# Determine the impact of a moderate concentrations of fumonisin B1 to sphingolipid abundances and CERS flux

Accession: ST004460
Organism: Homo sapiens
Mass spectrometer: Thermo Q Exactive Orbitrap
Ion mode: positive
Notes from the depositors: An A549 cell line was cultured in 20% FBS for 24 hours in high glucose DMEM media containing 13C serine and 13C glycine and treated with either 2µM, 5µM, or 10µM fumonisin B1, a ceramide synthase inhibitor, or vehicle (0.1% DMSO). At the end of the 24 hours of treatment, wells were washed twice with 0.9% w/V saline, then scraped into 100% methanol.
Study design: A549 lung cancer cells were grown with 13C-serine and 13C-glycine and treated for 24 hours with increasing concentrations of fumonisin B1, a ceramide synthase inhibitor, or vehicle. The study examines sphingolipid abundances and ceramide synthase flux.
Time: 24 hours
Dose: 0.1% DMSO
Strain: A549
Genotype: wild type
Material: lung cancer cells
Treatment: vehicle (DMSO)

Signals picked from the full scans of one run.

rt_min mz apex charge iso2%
12.63 818.645 4.5e5 - -
12.63 313.274 4.2e5 - -
12.63 643.567 3.8e5 - -
12.63 663.496 3.6e5 - -
12.63 943.716 3.2e5 - -
12.63 641.514 3.0e5 - -
12.63 1570.209 2.5e5 - -
12.63 998.246 2.4e5 - -
12.63 764.559 1.9e5 - -
12.64 836.660 4.1e5 - -
12.64 915.668 3.6e5 - -
12.64 790.575 2.8e5 - -
12.64 699.664 2.8e5 - -
12.64 748.527 1.9e5 - -
12.64 892.828 1.7e5 - -
12.65 777.561 1.2e6 - -
12.65 1294.366 5.3e5 - -
12.65 790.679 5.3e5 - -
12.65 798.541 3.8e5 1 -
12.65 1593.203 2.0e5 - -
12.65 816.552 1.6e5 - -
12.66 742.576 8.7e5 1 -
12.66 531.463 8.1e5 - -
12.66 1295.366 7.9e5 1 68
12.66 825.648 7.4e5 1 48
12.66 853.726 6.5e5 - -
12.66 503.432 3.9e5 - -
12.66 694.708 3.5e5 1 -
12.66 819.571 3.0e5 - -
12.66 1508.143 2.7e5 1 -
12.66 338.342 2.4e5 - -
12.66 1550.149 2.4e5 1 -
12.66 864.803 2.3e5 - -
12.66 536.166 2.2e5 - -
12.66 974.811 1.8e5 - -
12.66 392.293 1.5e5 - -
12.66 852.649 1.2e6 1 21
12.66 820.573 3.4e5 - -
12.66 929.749 1.9e5 - -
12.66 828.657 1.8e5 - -
12.66 956.866 1.7e5 - -
12.67 786.638 6.3e5 - -
12.67 795.635 2.9e5 - -
12.67 311.258 2.3e5 - -
12.67 874.631 2.2e5 - -
12.67 887.694 1.6e5 - -
12.68 823.659 4.1e5 - -
12.68 778.656 3.2e5 - -
12.68 790.560 2.0e5 - -
12.68 809.626 1.6e5 - -
12.69 492.427 2.0e5 - -
12.69 981.869 1.6e5 - -
12.70 802.668 1.8e6 - -
12.70 575.504 1.5e6 - -
12.70 821.652 1.5e6 - -
12.70 620.598 9.1e5 1 -
12.70 622.605 5.6e5 1 -
12.70 914.665 5.2e5 - -
12.70 601.487 2.9e5 - -
12.70 886.691 2.7e5 - -
12.70 1056.277 1.8e5 1 91
12.71 634.541 6.3e5 1 -
12.71 757.595 2.9e5 - -
12.71 787.642 2.7e5 - -
12.71 602.588 2.6e5 - -
12.71 639.497 2.5e5 - -
12.71 617.515 2.4e5 - -
12.71 604.595 1.7e5 - -
12.72 615.497 7.4e5 - -
12.72 726.543 6.8e5 1 -
12.72 1152.800 5.9e5 1 62
12.72 563.541 3.9e5 1 -
12.72 572.526 3.0e5 - -
12.72 1174.782 2.4e5 1 -
12.73 537.488 4.6e5 1 -
12.73 675.666 3.7e5 1 -
12.73 853.670 3.2e5 1 -
12.73 692.692 2.4e5 1 -
12.73 559.494 2.1e5 - -
12.73 684.557 1.1e6 1 -
12.73 576.507 5.9e5 - -
12.73 845.587 1.7e5 - -
12.74 822.602 2.0e6 1 94
12.74 610.541 1.7e6 - -
12.74 837.686 7.5e5 1 91
12.74 689.512 3.2e5 1 -
12.74 681.582 3.0e5 1 -
12.75 828.683 1.8e6 - -
12.75 827.680 1.3e6 - -
12.75 850.665 9.5e5 - -
12.75 648.620 3.9e5 1 -
12.75 616.500 3.2e5 - -
12.75 846.590 2.0e5 - -
12.75 673.650 1.8e5 - -
12.76 706.576 1.8e6 1 27
12.76 810.673 1.1e6 - -
12.76 809.670 8.9e5 - -
12.76 912.647 5.6e5 1 -
12.76 844.585 2.9e5 - -
12.76 667.531 2.6e5 - -
12.76 1508.141 1.9e5 - -
12.76 628.604 1.7e5 - -
12.77 810.638 3.5e5 1 -
12.77 937.806 2.6e5 - -
12.77 770.651 1.6e5 - -
12.78 619.567 4.5e5 1 -
12.78 774.601 4.4e5 1 -
12.78 893.674 2.3e5 - -
12.78 1030.669 1.8e5 - -
12.79 587.549 1.9e6 1 -
12.79 851.664 8.2e5 - -
12.79 874.654 6.4e5 1 47
12.79 603.608 2.1e5 - -
12.79 1052.866 2.1e5 - -
12.80 605.624 8.1e5 1 -
12.80 622.650 6.2e5 1 -
12.80 689.645 5.0e5 1 -
12.80 958.882 3.3e5 - -
12.80 1087.158 1.8e5 - -
12.80 999.822 8.1e5 - -
12.80 310.310 2.7e5 - -
12.80 1570.216 1.6e5 1 -
12.81 762.601 1.3e6 - -
12.81 852.667 3.5e5 - -
12.81 910.310 2.4e5 - -
12.81 503.108 2.2e5 - -
12.81 1518.185 1.7e5 1 -
12.81 399.251 1.6e5 - -
12.81 996.311 1.6e5 1 -
12.82 888.328 1.4e6 1 -
12.82 660.557 1.2e6 1 12
12.82 795.608 1.1e6 - -
12.82 905.354 8.6e5 1 -
12.82 1460.145 6.7e5 1 63
12.82 643.530 5.2e5 1 -
12.82 899.646 4.9e5 1 -
12.82 665.512 4.4e5 1 -
12.82 926.820 4.3e5 - -
12.82 339.290 4.2e5 - -
12.82 807.664 3.8e5 - -
12.82 392.293 3.7e5 - -
12.82 768.531 2.9e5 - -
12.82 1482.126 2.8e5 1 108
12.82 1002.850 2.8e5 - -
12.82 974.813 1.7e5 - -
12.82 1053.869 1.7e5 - -
12.83 808.668 1.8e6 - -
12.83 1510.160 3.4e5 1 44
12.83 903.680 3.3e5 1 -
12.83 884.808 2.5e5 - -
12.83 824.556 1.8e5 - -
12.83 857.680 1.7e5 - -
12.84 940.680 3.1e5 1 -
12.84 734.589 1.7e5 - -
12.84 1007.885 1.7e5 - -
12.85 802.573 1.2e6 1 -
12.85 646.614 5.4e5 1 -
12.85 639.572 4.1e5 1 -
12.85 696.666 4.0e5 - -
12.85 664.624 2.3e5 - -
12.85 625.520 2.0e5 - -
12.86 848.659 1.3e6 - -
12.86 480.514 1.1e6 1 -
12.86 624.502 1.1e6 1 -
12.86 1194.067 1.0e6 1 37
12.86 586.546 7.7e5 - -
12.86 602.566 7.6e5 - -
12.86 806.649 6.6e5 1 -
12.86 567.529 6.3e5 - -
12.86 843.658 4.0e5 - -
12.86 1189.112 3.4e5 1 -
12.86 1000.825 3.3e5 - -
12.86 1158.786 3.1e5 1 64
12.86 752.714 2.8e5 - -
12.86 940.834 2.8e5 1 -
12.86 331.315 1.8e5 - -
12.87 825.685 1.2e6 - -
12.87 598.541 6.6e5 1 -
12.87 563.504 6.2e5 1 -
12.87 1136.805 5.6e5 1 78
12.87 644.598 2.1e5 - -
12.87 1122.775 1.6e5 - -
12.87 1028.865 1.6e5 - -
12.87 640.318 1.5e5 - -
12.87 568.297 1.8e6 - -
12.87 784.667 1.5e6 1 80
12.87 810.755 6.8e5 1 -
12.87 854.729 4.6e5 1 -
12.87 800.645 3.5e5 - -
12.87 607.521 3.5e5 - -
12.87 927.822 3.1e5 - -
12.87 750.734 2.7e5 - -
12.87 1006.881 2.0e5 - -
12.87 885.811 1.8e5 - -
12.87 777.677 1.7e5 - -
12.87 847.667 1.6e5 - -
12.87 953.758 1.5e5 - -
12.88 732.591 1.7e6 1 29
12.88 766.656 5.9e5 1 101
12.88 636.557 5.4e5 1 -
